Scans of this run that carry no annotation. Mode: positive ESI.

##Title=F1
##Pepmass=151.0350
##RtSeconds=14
{68.9835, 208}
{86.9929, 678}
{88.9908, 122}
{100.0236, 140}
{105.0039, 1000}
{107.0013, 156}
{118.0351, 160}
{123.0136, 547}
{128.0191, 273}
{146.0296, 150}
$$$$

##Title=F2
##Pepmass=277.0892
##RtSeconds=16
{86.0974, 17}
{104.1089, 47}
{160.0344, 12}
{161.0264, 11}
{162.0510, 18}
{185.0416, 12}
{216.1235, 30}
{221.0179, 153}
{275.0728, 13}
{277.0895, 1000}
$$$$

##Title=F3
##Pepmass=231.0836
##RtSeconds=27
{70.0669, 187}
{96.0825, 46}
{114.0542, 85}
{124.0756, 51}
{142.0861, 1000}
{143.0901, 84}
{229.1540, 826}
$$$$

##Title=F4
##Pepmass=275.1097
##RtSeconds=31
{84.0813, 76}
{86.0984, 104}
{110.0712, 133}
{128.1047, 44}
{129.1037, 41}
{143.1206, 64}
{173.1299, 53}
{230.1356, 80}
{258.1364, 54}
{275.1106, 1000}
$$$$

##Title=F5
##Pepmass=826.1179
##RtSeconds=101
{188.0710, 311}
{189.0751, 44}
{205.0970, 171}
{622.0278, 1000}
{623.0320, 153}
$$$$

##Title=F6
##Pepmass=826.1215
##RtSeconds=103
{188.0695, 290}
{205.0971, 214}
{622.0284, 1000}
{623.0328, 166}
$$$$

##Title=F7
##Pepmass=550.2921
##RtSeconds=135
{84.0823, 303}
{110.0708, 788}
{129.1026, 859}
{143.1169, 213}
{181.1073, 546}
{209.1033, 1000}
{290.1606, 351}
{308.1720, 274}
{441.2293, 250}
{550.2905, 236}
$$$$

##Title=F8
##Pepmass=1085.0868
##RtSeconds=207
{244.1288, 1000}
{245.1337, 131}
{372.1878, 118}
{551.3650, 374}
{812.3860, 122}
{963.0205, 168}
{963.5252, 204}
{1017.6206, 203}
{1018.6246, 154}
{1085.0867, 882}
$$$$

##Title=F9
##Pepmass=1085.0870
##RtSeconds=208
{147.0762, 117}
{244.1288, 1000}
{245.1315, 112}
{551.3666, 300}
{812.3887, 112}
{963.0261, 151}
{963.5273, 151}
{1017.6215, 219}
{1018.6270, 109}
{1085.0880, 861}
$$$$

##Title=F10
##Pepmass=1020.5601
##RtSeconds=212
{226.1212, 310}
{257.1277, 297}
{355.2440, 241}
{551.3716, 725}
{684.3323, 247}
{963.0367, 434}
{963.5355, 280}
{1017.6395, 406}
{1018.6345, 324}
{1020.5618, 1000}
$$$$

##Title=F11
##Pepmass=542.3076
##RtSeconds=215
{70.0685, 350}
{129.1051, 347}
{155.0849, 334}
{169.1395, 226}
{188.0769, 287}
{213.0933, 196}
{230.1197, 1000}
{268.1751, 215}
{351.2137, 358}
{369.2233, 187}
$$$$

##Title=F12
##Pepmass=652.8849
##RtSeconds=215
{86.0995, 504}
{110.0746, 239}
{120.0846, 230}
{129.1062, 457}
{212.1086, 1000}
{280.1722, 252}
{325.1958, 250}
{440.2261, 271}
{457.2537, 482}
{636.3623, 321}
$$$$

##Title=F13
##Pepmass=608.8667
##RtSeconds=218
{110.0723, 497}
{129.1040, 497}
{157.0999, 536}
{187.1109, 448}
{226.1225, 1000}
{244.1345, 697}
{325.1924, 510}
{335.1898, 746}
{363.1830, 647}
{549.2912, 747}
$$$$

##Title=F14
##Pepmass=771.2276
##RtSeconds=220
{175.0408, 86}
{207.0686, 1000}
{208.0723, 106}
{301.0759, 125}
{369.1252, 102}
{651.1884, 65}
{705.1946, 111}
{706.2006, 58}
{735.2082, 79}
{753.2212, 54}
$$$$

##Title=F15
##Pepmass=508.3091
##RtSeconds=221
{70.0675, 376}
{84.0834, 226}
{86.0986, 311}
{120.0830, 1000}
{129.1047, 911}
{169.1366, 765}
{197.1311, 369}
{242.1534, 329}
{272.1657, 548}
{285.1618, 203}
$$$$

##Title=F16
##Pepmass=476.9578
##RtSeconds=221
{84.0471, 179}
{84.0832, 188}
{86.0986, 138}
{120.0828, 1000}
{129.1048, 503}
{159.1155, 424}
{169.1368, 389}
{197.1061, 141}
{393.2303, 164}
{402.2523, 234}
$$$$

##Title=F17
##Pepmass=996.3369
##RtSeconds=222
{70.0681, 93}
{84.0829, 167}
{86.0986, 560}
{101.0728, 99}
{129.1049, 1000}
{984.9004, 156}
{985.0984, 208}
{985.3013, 199}
{985.5007, 173}
{985.7048, 156}
$$$$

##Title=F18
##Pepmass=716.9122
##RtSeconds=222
{70.0683, 237}
{84.0831, 738}
{86.0979, 323}
{120.0830, 651}
{129.1044, 1000}
{212.1069, 240}
{226.1576, 258}
{244.1705, 355}
{703.9270, 288}
{714.9384, 343}
$$$$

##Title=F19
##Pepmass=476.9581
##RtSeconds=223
{70.0669, 280}
{84.0833, 178}
{86.0992, 159}
{120.0824, 1000}
{129.1046, 508}
{159.1144, 317}
{169.1360, 263}
{197.1083, 157}
{242.1532, 129}
{402.2543, 191}
$$$$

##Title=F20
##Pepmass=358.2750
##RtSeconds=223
{86.0985, 1000}
{87.1028, 91}
{129.1052, 53}
{144.1017, 45}
{145.0551, 56}
{159.0664, 60}
{199.1847, 330}
{202.1123, 54}
{216.1260, 91}
{245.1898, 183}
$$$$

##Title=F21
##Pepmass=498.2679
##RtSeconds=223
{120.0830, 148}
{129.1050, 140}
{145.0305, 197}
{177.0575, 1000}
{178.0606, 82}
{234.1151, 355}
{322.2177, 306}
{323.2224, 85}
{481.2413, 139}
{498.2656, 166}
$$$$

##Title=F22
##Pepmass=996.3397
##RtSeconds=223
{84.0835, 176}
{86.0984, 579}
{129.1041, 1000}
{244.1707, 135}
{984.6995, 135}
{984.9027, 253}
{985.1005, 313}
{985.3074, 387}
{985.5070, 256}
{985.6970, 217}
$$$$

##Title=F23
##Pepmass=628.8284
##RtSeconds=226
{86.0988, 296}
{101.0726, 229}
{188.0737, 1000}
{205.1004, 410}
{242.1540, 663}
{315.1501, 427}
{316.1360, 434}
{333.1609, 201}
{370.1776, 377}
{456.2533, 236}
$$$$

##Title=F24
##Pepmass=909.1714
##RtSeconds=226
{219.1376, 990}
{226.1216, 522}
{340.1668, 295}
{355.1687, 392}
{467.2704, 295}
{483.2281, 511}
{509.3225, 428}
{551.3762, 1000}
{552.3762, 303}
{800.4298, 282}
$$$$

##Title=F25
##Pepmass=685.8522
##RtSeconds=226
{84.0832, 442}
{120.0836, 421}
{129.1044, 424}
{188.0739, 660}
{200.1425, 1000}
{205.1004, 385}
{228.1377, 645}
{315.1505, 459}
{316.1350, 434}
{356.1992, 644}
$$$$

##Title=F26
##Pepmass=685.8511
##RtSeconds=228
{84.0828, 854}
{86.0986, 458}
{120.0829, 849}
{129.1048, 718}
{188.0746, 764}
{200.1430, 1000}
{228.1371, 585}
{244.1695, 725}
{315.1490, 564}
{356.1992, 556}
$$$$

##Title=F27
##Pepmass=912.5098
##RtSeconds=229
{219.1388, 130}
{226.1211, 204}
{229.1579, 1000}
{230.1613, 160}
{340.1656, 77}
{355.1679, 133}
{372.1927, 76}
{483.2256, 165}
{551.3759, 254}
{582.2991, 79}
$$$$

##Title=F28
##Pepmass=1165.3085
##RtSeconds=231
{240.1016, 422}
{257.1290, 650}
{276.1361, 455}
{294.1488, 805}
{551.3763, 988}
{678.3322, 537}
{987.5447, 1000}
{988.5464, 610}
{1017.6387, 859}
{1018.6379, 449}
$$$$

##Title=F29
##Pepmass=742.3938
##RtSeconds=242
{84.0840, 278}
{86.0988, 271}
{129.1044, 387}
{159.0948, 1000}
{200.1424, 581}
{228.1373, 506}
{301.1576, 523}
{318.1856, 347}
{356.1959, 562}
{455.2663, 212}
$$$$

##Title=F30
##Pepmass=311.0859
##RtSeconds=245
{92.0515, 202}
{108.0464, 375}
{154.0638, 102}
{155.0714, 81}
{156.0142, 417}
{156.0796, 1000}
{173.0615, 73}
{218.0265, 78}
{245.1075, 112}
{311.0863, 188}
$$$$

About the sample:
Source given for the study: food metagenome
MS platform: maXis
Preparation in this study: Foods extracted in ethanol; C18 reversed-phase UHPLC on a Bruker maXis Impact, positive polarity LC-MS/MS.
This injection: extract: ethanol; dose: 10x dilution; material: food; method: C18 RP-UHPLC, positive mode, maXis Impact
Data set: FOOD Project - Plate 1
